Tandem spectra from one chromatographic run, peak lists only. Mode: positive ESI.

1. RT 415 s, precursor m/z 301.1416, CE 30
| m/z | rel. int. |
|---|---|
| 214.856 | 2 |
| 301.142 | 100 |

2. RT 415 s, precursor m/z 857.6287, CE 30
| m/z | rel. int. |
|---|---|
| 463.267 | 4 |
| 857.628 | 100 |

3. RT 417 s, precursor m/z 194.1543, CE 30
| m/z | rel. int. |
|---|---|
| 98.060 | 1 |
| 104.071 | 3 |
| 129.073 | 1 |
| 135.044 | 3 |
| 194.154 | 100 |

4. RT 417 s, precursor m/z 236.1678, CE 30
| m/z | rel. int. |
|---|---|
| 104.071 | 100 |
| 133.104 | 11 |
| 135.084 | 9 |
| 141.000 | 9 |
| 171.120 | 22 |
| 219.048 | 32 |
| 236.168 | 47 |

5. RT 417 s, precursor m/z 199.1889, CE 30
| m/z | rel. int. |
|---|---|
| 74.097 | 2 |
| 80.948 | 1 |
| 100.076 | 1 |
| 199.189 | 100 |

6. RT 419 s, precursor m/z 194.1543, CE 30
| m/z | rel. int. |
|---|---|
| 98.060 | 1 |
| 104.071 | 2 |
| 129.073 | 1 |
| 135.044 | 3 |
| 194.154 | 100 |

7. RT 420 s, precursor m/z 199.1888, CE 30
| m/z | rel. int. |
|---|---|
| 74.097 | 1 |
| 80.948 | 1 |
| 199.189 | 100 |

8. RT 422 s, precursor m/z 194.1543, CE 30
| m/z | rel. int. |
|---|---|
| 98.060 | 1 |
| 104.071 | 3 |
| 129.073 | 2 |
| 135.044 | 3 |
| 194.154 | 100 |

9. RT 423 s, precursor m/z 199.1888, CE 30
| m/z | rel. int. |
|---|---|
| 74.097 | 2 |
| 100.076 | 1 |
| 199.189 | 100 |

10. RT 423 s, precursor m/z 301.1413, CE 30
| m/z | rel. int. |
|---|---|
| 106.065 | 1 |
| 301.142 | 100 |

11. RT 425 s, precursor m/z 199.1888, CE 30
| m/z | rel. int. |
|---|---|
| 74.097 | 2 |
| 199.189 | 100 |

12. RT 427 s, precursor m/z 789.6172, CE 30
| m/z | rel. int. |
|---|---|
| 87.731 | 3 |
| 87.738 | 2 |
| 197.394 | 1 |
| 789.616 | 100 |

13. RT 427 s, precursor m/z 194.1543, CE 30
| m/z | rel. int. |
|---|---|
| 98.060 | 1 |
| 104.071 | 3 |
| 129.073 | 1 |
| 135.044 | 3 |
| 194.154 | 100 |

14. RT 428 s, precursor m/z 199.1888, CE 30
| m/z | rel. int. |
|---|---|
| 74.097 | 2 |
| 83.086 | 1 |
| 100.076 | 1 |
| 199.189 | 100 |

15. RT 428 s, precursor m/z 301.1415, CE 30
| m/z | rel. int. |
|---|---|
| 214.868 | 1 |
| 301.142 | 100 |

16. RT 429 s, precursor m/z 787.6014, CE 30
| m/z | rel. int. |
|---|---|
| 184.074 | 1 |
| 196.891 | 1 |
| 196.912 | 1 |
| 219.219 | 1 |
| 787.601 | 100 |

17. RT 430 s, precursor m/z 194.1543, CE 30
| m/z | rel. int. |
|---|---|
| 98.060 | 1 |
| 104.071 | 2 |
| 129.073 | 1 |
| 135.044 | 3 |
| 194.154 | 100 |

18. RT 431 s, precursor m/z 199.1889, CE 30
| m/z | rel. int. |
|---|---|
| 74.097 | 2 |
| 80.948 | 1 |
| 100.076 | 1 |
| 199.189 | 100 |

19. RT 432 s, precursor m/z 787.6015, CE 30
| m/z | rel. int. |
|---|---|
| 184.074 | 1 |
| 196.890 | 1 |
| 787.601 | 100 |

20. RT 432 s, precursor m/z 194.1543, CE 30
| m/z | rel. int. |
|---|---|
| 98.060 | 1 |
| 104.071 | 3 |
| 129.073 | 1 |
| 135.044 | 3 |
| 194.154 | 100 |

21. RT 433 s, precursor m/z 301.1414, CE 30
| m/z | rel. int. |
|---|---|
| 107.069 | 1 |
| 301.142 | 100 |

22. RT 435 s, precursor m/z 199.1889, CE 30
| m/z | rel. int. |
|---|---|
| 74.097 | 2 |
| 199.189 | 100 |

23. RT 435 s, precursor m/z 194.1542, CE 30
| m/z | rel. int. |
|---|---|
| 98.060 | 1 |
| 104.071 | 2 |
| 129.073 | 1 |
| 135.044 | 2 |
| 194.154 | 100 |

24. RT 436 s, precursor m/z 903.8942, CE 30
| m/z | rel. int. |
|---|---|
| 94.567 | 64 |
| 95.638 | 69 |
| 143.591 | 73 |
| 157.403 | 72 |
| 188.024 | 65 |
| 205.455 | 72 |
| 304.225 | 100 |
| 342.925 | 82 |

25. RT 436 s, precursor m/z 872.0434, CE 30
| m/z | rel. int. |
|---|---|
| 459.218 | 7 |
| 460.226 | 4 |
| 533.255 | 82 |
| 592.268 | 37 |
| 593.276 | 100 |

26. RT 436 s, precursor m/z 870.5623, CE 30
| m/z | rel. int. |
|---|---|
| 88.974 | 2 |
| 219.232 | 3 |
| 280.700 | 3 |
| 459.217 | 15 |
| 460.229 | 3 |
| 519.237 | 19 |
| 520.246 | 4 |
| 531.239 | 23 |
| 532.246 | 4 |
| 533.255 | 29 |
| 560.242 | 3 |
| 591.260 | 12 |
| 592.266 | 28 |
| 593.276 | 15 |
| 838.539 | 9 |
| 870.572 | 100 |

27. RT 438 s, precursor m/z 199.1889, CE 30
| m/z | rel. int. |
|---|---|
| 74.097 | 1 |
| 199.189 | 100 |

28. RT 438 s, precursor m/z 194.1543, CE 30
| m/z | rel. int. |
|---|---|
| 98.060 | 1 |
| 104.071 | 2 |
| 129.073 | 1 |
| 135.044 | 3 |
| 194.154 | 100 |

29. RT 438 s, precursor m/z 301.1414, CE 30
| m/z | rel. int. |
|---|---|
| 106.065 | 1 |
| 301.142 | 100 |

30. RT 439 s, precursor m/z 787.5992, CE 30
| m/z | rel. int. |
|---|---|
| 184.074 | 2 |
| 196.893 | 1 |
| 219.221 | 1 |
| 322.960 | 1 |
| 787.601 | 100 |

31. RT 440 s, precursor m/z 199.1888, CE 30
| m/z | rel. int. |
|---|---|
| 74.097 | 1 |
| 80.948 | 1 |
| 83.086 | 1 |
| 100.076 | 1 |
| 199.189 | 100 |

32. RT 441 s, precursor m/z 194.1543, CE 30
| m/z | rel. int. |
|---|---|
| 98.060 | 2 |
| 104.071 | 3 |
| 129.073 | 1 |
| 135.044 | 3 |
| 194.154 | 100 |

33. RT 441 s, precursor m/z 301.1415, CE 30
| m/z | rel. int. |
|---|---|
| 214.878 | 3 |
| 301.142 | 100 |

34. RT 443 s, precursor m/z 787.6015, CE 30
| m/z | rel. int. |
|---|---|
| 184.074 | 1 |
| 196.890 | 1 |
| 196.912 | 1 |
| 787.601 | 100 |

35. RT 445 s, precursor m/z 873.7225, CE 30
| m/z | rel. int. |
|---|---|
| 262.253 | 4 |
| 280.264 | 4 |
| 460.222 | 7 |
| 461.227 | 7 |
| 533.255 | 17 |
| 534.258 | 45 |
| 535.261 | 38 |
| 592.269 | 6 |
| 593.274 | 43 |
| 594.278 | 100 |
| 595.282 | 78 |
| 693.660 | 16 |
| 711.671 | 7 |

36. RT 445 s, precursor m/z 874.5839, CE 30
| m/z | rel. int. |
|---|---|
| 460.221 | 4 |
| 461.226 | 7 |
| 462.232 | 5 |
| 533.255 | 7 |
| 534.259 | 25 |
| 535.262 | 40 |
| 536.264 | 22 |
| 593.274 | 17 |
| 594.278 | 62 |
| 595.282 | 100 |
| 596.285 | 62 |
| 693.660 | 6 |
| 694.663 | 20 |
| 712.673 | 9 |
| 874.584 | 76 |

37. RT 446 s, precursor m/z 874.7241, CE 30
| m/z | rel. int. |
|---|---|
| 460.222 | 5 |
| 461.226 | 7 |
| 462.232 | 5 |
| 533.254 | 8 |
| 534.258 | 27 |
| 535.261 | 40 |
| 536.264 | 24 |
| 593.273 | 17 |
| 594.278 | 61 |
| 595.281 | 100 |
| 596.285 | 61 |
| 694.663 | 8 |

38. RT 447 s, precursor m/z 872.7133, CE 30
| m/z | rel. int. |
|---|---|
| 459.218 | 4 |
| 460.223 | 6 |
| 533.255 | 28 |
| 534.258 | 43 |
| 592.269 | 14 |
| 593.275 | 80 |
| 594.279 | 100 |

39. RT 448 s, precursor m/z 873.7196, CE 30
| m/z | rel. int. |
|---|---|
| 460.222 | 9 |
| 461.227 | 9 |
| 462.235 | 5 |
| 533.255 | 19 |
| 534.258 | 53 |
| 535.261 | 45 |
| 592.270 | 6 |
| 593.274 | 43 |
| 594.278 | 100 |
| 595.282 | 76 |

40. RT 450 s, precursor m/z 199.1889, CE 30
| m/z | rel. int. |
|---|---|
| 74.097 | 2 |
| 199.189 | 100 |

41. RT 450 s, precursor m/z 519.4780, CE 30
| m/z | rel. int. |
|---|---|
| 129.863 | 1 |
| 519.478 | 100 |

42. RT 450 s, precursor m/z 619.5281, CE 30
| m/z | rel. int. |
|---|---|
| 154.875 | 1 |
| 619.528 | 100 |

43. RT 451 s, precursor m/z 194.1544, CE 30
| m/z | rel. int. |
|---|---|
| 98.060 | 1 |
| 104.071 | 3 |
| 129.073 | 1 |
| 135.045 | 3 |
| 194.154 | 100 |

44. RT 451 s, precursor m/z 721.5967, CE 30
| m/z | rel. int. |
|---|---|
| 214.267 | 1 |
| 721.596 | 100 |

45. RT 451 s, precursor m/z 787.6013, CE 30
| m/z | rel. int. |
|---|---|
| 184.073 | 2 |
| 196.890 | 1 |
| 219.224 | 1 |
| 787.601 | 100 |

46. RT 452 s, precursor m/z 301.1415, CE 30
| m/z | rel. int. |
|---|---|
| 219.227 | 1 |
| 301.142 | 100 |

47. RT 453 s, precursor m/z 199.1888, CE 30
| m/z | rel. int. |
|---|---|
| 74.096 | 2 |
| 199.189 | 100 |

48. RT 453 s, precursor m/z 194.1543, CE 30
| m/z | rel. int. |
|---|---|
| 98.060 | 1 |
| 104.071 | 3 |
| 129.073 | 1 |
| 135.044 | 3 |
| 194.154 | 100 |

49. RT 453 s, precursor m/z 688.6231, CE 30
| m/z | rel. int. |
|---|---|
| 172.147 | 1 |
| 688.622 | 100 |

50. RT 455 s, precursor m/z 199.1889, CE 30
| m/z | rel. int. |
|---|---|
| 74.097 | 2 |
| 80.948 | 1 |
| 82.945 | 1 |
| 199.189 | 100 |

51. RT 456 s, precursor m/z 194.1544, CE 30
| m/z | rel. int. |
|---|---|
| 98.060 | 1 |
| 104.071 | 3 |
| 129.073 | 1 |
| 135.044 | 3 |
| 194.154 | 100 |

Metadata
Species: Arabidopsis thaliana
Mass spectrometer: Thermo Q Exactive HF hybrid Orbitrap
This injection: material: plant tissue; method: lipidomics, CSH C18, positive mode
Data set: Arabidopsis Nit1 knockout metabolomics
